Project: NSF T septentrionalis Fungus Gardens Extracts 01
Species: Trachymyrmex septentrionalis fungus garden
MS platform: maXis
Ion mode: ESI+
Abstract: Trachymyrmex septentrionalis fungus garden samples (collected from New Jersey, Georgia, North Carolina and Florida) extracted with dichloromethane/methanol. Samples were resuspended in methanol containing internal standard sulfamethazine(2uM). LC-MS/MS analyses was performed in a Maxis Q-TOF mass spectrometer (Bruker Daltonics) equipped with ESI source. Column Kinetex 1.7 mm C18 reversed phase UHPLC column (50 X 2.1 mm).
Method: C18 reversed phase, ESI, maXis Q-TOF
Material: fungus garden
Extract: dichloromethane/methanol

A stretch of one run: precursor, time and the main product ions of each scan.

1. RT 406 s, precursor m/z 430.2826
LARGE (10-100%) at m/z 167.0846 183.2140 187.1158 223.0713 249.1640 284.7045 297.2078 301.1278 307.2170 327.2335 333.3030 335.3106 355.2762 374.2823 389.2766 391.3091 393.2432 405.0101.

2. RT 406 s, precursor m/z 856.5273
LARGE (10-100%) at m/z 257.2456 333.2970 334.3030 350.3260 759.5387 776.5743 777.5790 781.5284.
SMALL (0-10%) at m/z 213.2262 221.1381 239.1474 265.1734 503.3125 548.2962 717.5446 760.5547 777.4278 778.5825.

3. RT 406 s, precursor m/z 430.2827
LARGE (10-100%) at m/z 175.0768 187.1452 193.1274 196.1210 200.0900 241.1656 258.1999 267.1807 269.1953 271.2046 289.1986 334.3038 343.2313 349.2184 355.2815 403.3057 412.3279 414.2744.

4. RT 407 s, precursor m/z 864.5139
LARGE (10-100%) at m/z 355.2799 356.2841 435.2377 781.5282 782.5286.
SMALL (0-10%) at m/z 333.2985 334.2990 357.2886 371.2519 436.2478 437.2366 451.2068 452.2184 457.2209 469.2107 470.2249 539.2405 783.5300.

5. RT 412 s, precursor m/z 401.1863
LARGE (10-100%) at m/z 197.0254 301.1847 303.2157 347.1521 348.1646 349.1834 365.1736 383.1781 383.4052 399.3097 399.3531 401.1845.
SMALL (0-10%) at m/z 267.2001 321.2339 326.2870 367.1793 384.1803 399.2060.

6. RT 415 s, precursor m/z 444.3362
LARGE (10-100%) at m/z 444.3382.
SMALL (0-10%) at m/z 175.1144 210.0593 211.0802 217.1506 273.1101 283.1711 291.2609 301.1705 303.1817 317.0682 362.2304 370.8366 396.3121 402.1902 403.1981 423.3327 442.1768.

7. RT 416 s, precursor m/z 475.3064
LARGE (10-100%) at m/z 179.1073 180.1069 189.0881 195.1230 197.1306 201.1271 215.1446 229.1550 233.1535 285.2307 303.2266 304.2339 331.1853 399.3037.
SMALL (0-10%) at m/z 186.1067 224.1099 377.3222 393.2320.

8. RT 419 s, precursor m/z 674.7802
LARGE (10-100%) at m/z 221.1377 327.1997 331.1906 347.1614 353.1740 365.1715 371.2279 383.1793 384.1842 393.1984 394.2075 443.3190 449.2562 452.2413 467.1018 547.3280 575.4066 657.3692.

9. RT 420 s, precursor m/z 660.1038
LARGE (10-100%) at m/z 219.1232 232.1266 243.1504 292.2109 327.1950 347.1715 353.1711 354.1769 371.1859 393.2056 401.1758 443.3456 493.2978 537.9558 613.3391 627.3726 655.3906.
SMALL (0-10%) at m/z 382.8984.

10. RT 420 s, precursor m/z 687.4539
LARGE (10-100%) at m/z 177.1089 233.1727 291.2191 327.2014 354.1743 362.6935 371.2334 383.1739 411.2239 413.1815 426.2168 443.3349 459.2873 503.3056 597.3376 605.4101 613.3508 639.3912.

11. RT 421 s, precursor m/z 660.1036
LARGE (10-100%) at m/z 221.1342 233.1771 239.1484 313.2058 327.2075 353.1690 354.1719 355.1592 363.6993 365.1772 415.2501 443.3387 450.2547 525.2859 540.8230 568.3510 584.7266 627.4033.

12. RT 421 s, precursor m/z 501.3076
LARGE (10-100%) at m/z 227.1062 236.9438 239.1536 240.1546 240.2342 277.0897 285.1915 297.1578 321.2352 381.3154 383.1750 438.1871 451.2604 454.4097 458.9809 479.2349 485.1343 498.2828.

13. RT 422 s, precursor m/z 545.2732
LARGE (10-100%) at m/z 545.2722.
SMALL (0-10%) at m/z 195.1204 223.0671 228.1331 228.8597 305.1491 315.1726 334.1962 377.2654 383.1936 393.2071 425.3195 426.3231 442.3222 454.2418 465.3191 469.2524 537.2907.

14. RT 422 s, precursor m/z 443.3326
LARGE (10-100%) at m/z 242.1870 443.3314.
SMALL (0-10%) at m/z 179.0647 209.1171 211.0568 213.1718 218.1252 243.1933 250.9501 252.1824 260.2015 277.1059 305.1606 336.1796 353.0309 383.1780 384.3384 396.3083.

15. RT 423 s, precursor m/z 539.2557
LARGE (10-100%) at m/z 233.0708 251.0822 371.2440 389.2560 415.2697 416.2806 433.2789 459.2984 460.3024 539.2540.
SMALL (0-10%) at m/z 207.0593 252.0812 277.0981 345.2275 399.3036 461.2986 481.3101 491.2911.

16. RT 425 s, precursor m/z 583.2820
LARGE (10-100%) at m/z 443.3343 503.3246 504.3326 583.2818.
SMALL (0-10%) at m/z 207.0642 233.0725 245.0514 277.0925 295.1099 338.6815 415.2698 415.3222 444.3359 459.2993 502.3988 509.3469 515.2886 541.8491.

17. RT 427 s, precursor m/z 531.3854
LARGE (10-100%) at m/z 531.3873.
SMALL (0-10%) at m/z 205.1602 221.1134 232.0424 269.1281 303.1502 311.1538 346.3822 354.1695 357.2337 377.2011 409.1847 413.1570 421.7358 439.1945 507.7957 513.2573 529.3889.

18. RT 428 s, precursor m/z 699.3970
LARGE (10-100%) at m/z 619.4372 620.4395 695.3566 696.3644 697.3677.
SMALL (0-10%) at m/z 325.2689 402.2229 417.2525 421.1895 441.2178 531.3861 581.8547 583.2807 601.3546 605.6144 607.3519 621.4458 628.3253.

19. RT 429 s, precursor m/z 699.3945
LARGE (10-100%) at m/z 619.4379 620.4392 621.4482 696.3659 697.3658.
SMALL (0-10%) at m/z 219.1224 325.2668 333.8291 427.2122 487.3634 531.3919 561.4859 563.3312 573.3736 621.2729 628.3089 669.3924 695.3578.

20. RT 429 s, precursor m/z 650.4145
LARGE (10-100%) at m/z 177.1118 221.1388 227.2397 271.2654 312.2191 315.2804 359.2340 371.2267 425.8991 439.1838 449.2539 465.3842 469.1457 534.6401 536.8190 553.4284 554.4348 575.4190.

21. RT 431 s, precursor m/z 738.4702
LARGE (10-100%) at m/z 165.1030 221.1355 241.1582 263.2390 271.2646 306.2861 315.2845 316.2920 357.2058 427.2019 523.2995 599.4984 600.5103 625.8513 641.4876 663.4578 699.3806 738.4780.

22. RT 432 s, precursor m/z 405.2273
LARGE (10-100%) at m/z 325.2688 326.2712.
SMALL (0-10%) at m/z 244.1707 249.0128 252.2105 255.2146 265.1623 285.2062 319.1646 327.2812 331.7786 346.3510 349.1646 366.0252 375.1708 381.1207 381.3093.

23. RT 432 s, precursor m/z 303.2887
LARGE (10-100%) at m/z 185.1305 189.1619 191.0887 197.1342 240.2302 241.2322 269.1500.
SMALL (0-10%) at m/z 184.1770 213.1695 241.1817 265.1950 283.1510.

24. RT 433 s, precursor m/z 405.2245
LARGE (10-100%) at m/z 325.2700 326.2713.
SMALL (0-10%) at m/z 185.1326 187.1036 263.1585 271.1298 275.1917 281.0444 328.2231 337.1951 349.1651 361.2246 362.2202 375.1737 393.1981 393.3500 394.2024 394.9244.

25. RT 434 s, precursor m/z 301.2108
LARGE (10-100%) at m/z 173.1286 185.1302 186.1288 199.1473 213.1642 223.1438 240.2279 241.1932 241.2269 242.2378 255.2059.
SMALL (0-10%) at m/z 171.1142 185.1880 200.1437 226.1679 232.0916 268.2619 282.2927.

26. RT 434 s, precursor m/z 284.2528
LARGE (10-100%) at m/z 185.1240 226.1717 228.2271 241.1893 245.1572.
SMALL (0-10%) at m/z 201.1211 203.0906 258.2149 267.1232 282.2720.

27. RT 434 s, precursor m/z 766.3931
LARGE (10-100%) at m/z 766.3914.
SMALL (0-10%) at m/z 184.0679 185.0830 319.2238 397.1870 427.1978 428.2036 465.2119 466.2137 467.3081 471.2328 479.2918 523.2570 645.4491 663.4625 664.4512 665.4632 666.4614.

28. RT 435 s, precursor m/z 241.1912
LARGE (10-100%) at m/z 185.1317 199.1491 241.1930.
SMALL (0-10%) at m/z 169.0986 174.1696 180.0932 183.0814.

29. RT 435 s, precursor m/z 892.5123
LARGE (10-100%) at m/z 467.3043 795.5286 796.5371 797.5413.
SMALL (0-10%) at m/z 369.2855 432.7326 448.1705 449.2463 468.3128 471.2281 497.2463 509.2385 523.1885 754.8458 791.0772 798.5292 889.1907 892.5057.

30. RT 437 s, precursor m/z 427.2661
LARGE (10-100%) at m/z 173.0903 188.1181 191.1803 202.1642 215.1720 223.1414 247.1410 259.1138 297.2341 303.2164 311.2151 314.1746 329.2333 347.2476 366.2268 391.1864 405.2199 409.1759.

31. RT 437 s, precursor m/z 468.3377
LARGE (10-100%) at m/z 315.2165 369.2924 370.2975 391.2733 403.2626 466.2124.
SMALL (0-10%) at m/z 195.1161 236.1664 254.2886 333.2350 337.1667 341.2304 345.2050 359.2398 361.2393 378.2571 385.2605 410.2217.

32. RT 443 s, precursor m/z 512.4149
LARGE (10-100%) at m/z 181.0793 268.1454 285.1641 311.2174 315.2150 369.3000 377.2585 395.3165 403.2814 412.7162 413.3188 414.3200 429.2889 430.3009 437.2395 447.2944 494.8117 509.2393.

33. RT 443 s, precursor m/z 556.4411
LARGE (10-100%) at m/z 284.1259 335.1670 413.3204 414.3224 482.7660 553.2676.
SMALL (0-10%) at m/z 203.1296 303.1401 350.1716 355.2469 406.2103 415.2449 439.3353 481.2658 491.7588 500.3101 538.3143 552.3189.

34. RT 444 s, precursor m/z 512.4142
LARGE (10-100%) at m/z 177.1085 189.0912 267.1510 284.1511 289.2032 311.2173 312.2200 350.1836 359.2436 360.2460 376.2144 395.3114 417.2193 429.2868 430.2913 447.2966 509.2388 510.2451.

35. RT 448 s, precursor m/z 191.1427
LARGE (10-100%) at m/z 175.1150 191.1441.

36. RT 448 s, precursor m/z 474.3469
LARGE (10-100%) at m/z 175.1390 246.1951 261.9920 277.0960 277.1553 285.1546 288.1860 295.1745 364.1718 373.2321 374.2582 397.2139 405.2737 413.1918 425.2410 429.2021 471.2324 474.3492.

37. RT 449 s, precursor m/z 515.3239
LARGE (10-100%) at m/z 181.1136 239.1382 263.1130 274.9848 278.0982 314.2157 329.2314 333.1630 343.9502 350.9716 365.1347 390.2677 397.1965 415.3594 435.2083 435.3024 512.4781 513.4082.

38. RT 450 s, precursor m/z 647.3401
LARGE (10-100%) at m/z 647.3403.
SMALL (0-10%) at m/z 447.2971 457.3469 480.2951 485.2514 505.3457 527.3897 528.3930 543.3109 545.3994 644.6047.

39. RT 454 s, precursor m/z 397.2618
LARGE (10-100%) at m/z 172.1287 183.1146 187.1438 198.1358 201.1290 201.1677 202.0984 211.1484 225.1656 229.1538 253.1831 266.1903 292.9189 311.2738 359.1852 378.3240 379.3201 395.2710.

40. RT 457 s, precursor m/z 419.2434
LARGE (10-100%) at m/z 339.2870 340.2903.
SMALL (0-10%) at m/z 171.0296 189.0456 270.1353 286.9410 312.8396 317.1930 336.3125 338.9725 339.4013 340.3636 340.7810 341.1047 341.2919 359.1803 365.1625 372.2489.

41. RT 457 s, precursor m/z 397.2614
LARGE (10-100%) at m/z 185.1413 202.1726 212.1596 231.1646 233.0664 268.9800 271.0116 321.3226 335.1304 357.1528 358.1603 359.1840 375.1535 375.1772 377.3141 378.2043.

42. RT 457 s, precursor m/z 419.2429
LARGE (10-100%) at m/z 339.2861 419.2426.
SMALL (0-10%) at m/z 340.2820 417.3007.

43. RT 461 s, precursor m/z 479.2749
LARGE (10-100%) at m/z 325.2156 329.2346 353.2029 371.2181 383.3116 417.2883 479.2718.
SMALL (0-10%) at m/z 229.0830 231.1245 259.1875 307.1558 311.2262 326.2083 339.2846 340.2827 347.1697 372.2218 399.2756.

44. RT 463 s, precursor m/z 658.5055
LARGE (10-100%) at m/z 265.1569 309.2770 316.1517 341.2142 371.2279 389.2505 400.7580 432.2159 438.2303 447.2895 456.7569 479.2468 485.2417 486.2499 495.2775 515.2854 537.1926 573.8261.

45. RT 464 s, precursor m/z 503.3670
LARGE (10-100%) at m/z 171.0978 195.1224 249.2178 257.1956 267.1904 277.1912 309.2185 311.1478 401.2918 427.3365 428.2126 441.2195 441.2531 442.3646 460.2955 476.2569 501.2209 501.3750.

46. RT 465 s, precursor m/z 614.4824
LARGE (10-100%) at m/z 212.1101 235.1284 251.1160 260.1531 313.2015 333.1717 398.6800 470.2486 485.2448 491.3238 496.2833 503.3029 506.3073 570.3047 572.3366 579.8683 597.3459 604.3382.

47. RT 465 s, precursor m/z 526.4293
LARGE (10-100%) at m/z 177.1105 233.1293 381.1224 383.3125 384.3186 384.3599 386.3117 396.7324 409.3230 447.2915 449.3193 465.2916 466.3181 468.3362 477.2379 483.8193 518.1250 523.2567.

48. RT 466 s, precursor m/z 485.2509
LARGE (10-100%) at m/z 485.2497.
SMALL (0-10%) at m/z 187.1536 195.1212 205.0124 233.1301 355.2175 356.2281 381.3035 383.3353 385.2662 403.7745 405.3005 407.3064 410.2683 465.3045 468.2482 468.3076 483.2910.

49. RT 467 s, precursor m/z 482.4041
LARGE (10-100%) at m/z 195.1208 303.2221 355.2228 371.2161 373.2676 383.3102 384.3104 401.2744 480.2757.
SMALL (0-10%) at m/z 208.1413 329.2315 357.2234 365.2971 374.2570 382.3235 385.3182 399.2735 401.3172.

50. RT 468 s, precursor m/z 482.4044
LARGE (10-100%) at m/z 286.2094 329.2392 355.2173 371.2286 374.2785 383.3123 385.3214 399.2777 417.2874 418.2895 463.2688 479.2325 480.2460.
SMALL (0-10%) at m/z 189.0456 200.1413 384.3087 479.2843 480.2884.

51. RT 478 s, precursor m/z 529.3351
LARGE (10-100%) at m/z 177.0432 191.1426 199.0935 233.1652 239.1496 270.2314 338.2025 410.2059 416.2519 429.2651 436.2126 437.2309 447.3290 465.2744 467.3128 494.2917 508.9990 509.3088.

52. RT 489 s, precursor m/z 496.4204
LARGE (10-100%) at m/z 283.1769 319.2255 367.2206 368.2259 493.2922 494.2970.
SMALL (0-10%) at m/z 177.1107 189.1379 196.1210 217.1655 218.0996 239.1483 251.1912 267.0555 275.1450 369.2397 465.3116 468.2708.

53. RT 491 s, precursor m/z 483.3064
LARGE (10-100%) at m/z 357.2374 483.3060.
SMALL (0-10%) at m/z 179.0763 197.0841 199.0940 247.1135 257.1095 262.1178 273.1672 355.2361 356.2291 357.3160 358.2457 375.2556 424.2348 430.2577 447.2773 481.3015.

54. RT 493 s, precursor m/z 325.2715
LARGE (10-100%) at m/z 203.0657 305.2153 325.2731.
SMALL (0-10%) at m/z 309.1897.

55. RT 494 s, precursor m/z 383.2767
LARGE (10-100%) at m/z 383.2757.
SMALL (0-10%) at m/z 183.1136 189.0289 226.1362 254.2008 282.2167 300.2331 302.9153 324.3282 325.2162 325.3338 365.3271 381.1075 381.3253.

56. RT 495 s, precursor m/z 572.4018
LARGE (10-100%) at m/z 233.1703 313.2085 331.2093 349.1806 369.3573 370.3574 371.2432 389.2521 390.2524 419.2670 429.2758 447.2951 448.2930 505.3378 507.3269 549.3777 561.3556 563.3760.

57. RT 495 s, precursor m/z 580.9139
LARGE (10-100%) at m/z 188.1009 233.1723 255.1585 279.2313 313.1813 314.1969 325.2640 371.2310 389.2527 397.2182 447.2920 487.3370 505.3364 546.3102 561.3546 563.3685 564.3848 567.3578.

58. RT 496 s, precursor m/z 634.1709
LARGE (10-100%) at m/z 177.1203 237.1360 274.1442 281.1435 393.2089 396.2351 415.2631 416.2401 465.2616 469.7904 524.2888 527.3163 538.3322 544.3148 569.3159 625.3711 631.3515 632.4499.

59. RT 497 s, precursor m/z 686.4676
LARGE (10-100%) at m/z 233.1752 327.2018 371.2271 391.2146 449.2776 521.3277 565.3517 569.3110 591.3550 595.3566 609.3843 623.3961 627.3398 639.3831 657.3558 667.4202 669.3359 684.4273.

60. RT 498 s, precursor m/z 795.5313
LARGE (10-100%) at m/z 184.0740 233.1769 265.1674 291.2179 459.2805 481.2564 599.5024 621.4932 622.4849 683.4338 685.3861 745.4774 759.4258 769.4951 773.4529 782.5626 783.5679 795.5224.

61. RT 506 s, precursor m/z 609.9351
LARGE (10-100%) at m/z 233.1725 276.1613 291.2180 331.2087 371.2394 389.2485 435.2557 445.2811 447.2905 503.3257 505.3393 525.2808 529.4116 530.4243 561.3475 563.3770 607.5740 608.3515.

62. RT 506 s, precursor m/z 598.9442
LARGE (10-100%) at m/z 233.1744 265.1667 299.2922 313.1941 327.1946 331.2055 371.2248 389.2603 447.2898 448.2940 481.2693 503.3325 505.3321 506.3306 514.3139 561.3636 563.3788 581.4636.

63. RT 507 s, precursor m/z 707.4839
LARGE (10-100%) at m/z 221.1408 233.1765 291.2150 371.2328 381.2502 397.2442 448.7637 493.2641 526.2980 547.3295 563.4974 567.3431 581.3613 669.3970 683.4089 704.4330 705.4518 707.4778.

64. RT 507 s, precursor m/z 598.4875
LARGE (10-100%) at m/z 186.0742 188.1032 233.1711 313.1963 331.2057 357.2203 359.2153 371.2274 389.2496 447.2917 448.3033 451.2636 490.2678 505.3327 561.3707 562.3693 563.3707 565.3951.

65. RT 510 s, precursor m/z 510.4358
LARGE (10-100%) at m/z 177.1118 193.0478 239.1577 251.0601 260.1421 266.2411 283.1715 283.2505 285.1947 305.1729 309.2906 367.2572 387.7969 466.2952 479.2719 495.7928 507.3352 507.6931.

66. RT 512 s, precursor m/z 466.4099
LARGE (10-100%) at m/z 355.2211 356.2288 463.2816 464.2838.
SMALL (0-10%) at m/z 177.1116 186.0987 195.1232 226.2213 239.1404 297.1659 357.2301 358.2425 367.2345 368.3437 374.2389 382.4070 399.7837 404.2945.

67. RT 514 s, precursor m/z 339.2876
LARGE (10-100%) at m/z 213.1425 339.2899.
SMALL (0-10%) at m/z 256.2621 257.2705 261.1442 321.1998 321.3162 322.2233 323.0473 337.2136.

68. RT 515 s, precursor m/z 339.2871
LARGE (10-100%) at m/z 256.2621 339.2882.
SMALL (0-10%) at m/z 194.8032 200.8539 223.1422 225.1330 230.1817 238.0508 239.1806 254.0746 276.1944 301.0708 321.2114 322.2077 334.2410 337.1928.

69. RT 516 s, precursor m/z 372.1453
LARGE (10-100%) at m/z 260.0175 268.0068 285.0070 316.0847 317.0838 372.1475.
SMALL (0-10%) at m/z 169.9844 205.1618 229.1016 261.0212 262.0345 266.9930 267.0524 318.0727 321.2164 325.0663 370.2790.

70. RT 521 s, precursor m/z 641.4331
LARGE (10-100%) at m/z 447.2933 505.3362 641.4320.
SMALL (0-10%) at m/z 331.2047 371.2463 389.2517 423.2731 448.2903 449.3066 481.2610 506.3386 545.3716 563.3713 564.3812 569.3111 621.4080 622.4158 624.8641.

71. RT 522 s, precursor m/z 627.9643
LARGE (10-100%) at m/z 233.1745 311.2946 331.2114 389.2522 390.2563 393.2245 416.2628 447.2919 449.2623 483.3537 487.3271 505.3340 506.3444 536.3516 563.3732 573.3728 583.3317 621.4138.

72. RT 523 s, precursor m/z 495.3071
LARGE (10-100%) at m/z 355.2233 495.3081.
SMALL (0-10%) at m/z 241.1962 335.1917 350.2619 356.2280 358.2361 373.2337 407.2792 408.2550 439.3027 463.2898 464.2973 490.1643 493.2727 493.3370.

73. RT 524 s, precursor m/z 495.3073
LARGE (10-100%) at m/z 355.2243 356.2279 495.3084.
SMALL (0-10%) at m/z 209.0987 242.2007 279.1465 280.1298 283.1717 285.1629 298.2187 316.2330 339.2317 358.7079 392.2944 461.3036 467.3127 493.3329 493.5316.

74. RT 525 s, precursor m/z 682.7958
LARGE (10-100%) at m/z 221.1388 233.1767 309.1870 327.1990 349.1835 396.2329 419.2578 462.7786 479.2786 504.3056 525.2930 537.3307 549.3668 613.3452 639.3910 657.3743 680.6818 680.9182.
